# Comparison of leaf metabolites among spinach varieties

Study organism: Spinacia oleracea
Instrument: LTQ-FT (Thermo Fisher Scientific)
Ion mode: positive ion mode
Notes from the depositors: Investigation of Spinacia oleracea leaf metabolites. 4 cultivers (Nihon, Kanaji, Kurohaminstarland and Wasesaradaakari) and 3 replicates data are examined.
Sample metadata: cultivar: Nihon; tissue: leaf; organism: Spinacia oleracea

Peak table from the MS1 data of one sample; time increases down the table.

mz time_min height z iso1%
539.617 43.71 9.8e3 - -
415.448 43.71 8.5e3 - -
757.557 43.78 8.6e3 - -
551.350 43.84 1.4e4 - -
143.118 43.84 9.0e3 - -
394.335 43.84 8.7e3 - -
779.541 43.88 1.3e4 - -
405.209 43.88 4.8e3 - -
142.097 43.91 2.1e4 - -
1123.612 43.91 8.8e3 - -
188.019 43.91 8.0e3 - -
304.637 43.95 4.9e3 - -
377.035 43.95 4.6e3 - -
266.232 43.98 2.4e4 - -
249.206 43.98 1.4e4 - -
605.249 43.98 7.4e3 - -
575.502 43.98 6.9e3 - -
778.538 44.01 2.5e4 - -
787.570 44.01 1.5e4 - -
541.615 44.01 1.5e4 - -
810.433 44.01 1.2e4 - -
852.517 44.01 4.8e3 - -
379.038 44.05 3.6e4 - -
756.553 44.05 1.3e4 - -
540.599 44.05 8.3e3 3 77
835.494 44.05 7.4e3 - -
304.644 44.08 4.8e3 - -
249.206 44.11 7.7e3 - -
734.540 44.11 3.8e3 - -
541.281 44.15 3.3e4 - -
188.019 44.15 8.1e3 - -
810.951 44.15 4.4e3 - -
379.038 44.18 3.5e4 - -
811.438 44.18 5.5e3 - -
553.261 44.25 1.3e4 - -
812.416 44.25 5.9e3 - -
735.572 44.29 2.3e4 - -
789.610 44.29 8.8e3 - -
570.325 44.36 9.9e3 - -
575.503 44.36 6.4e3 - -
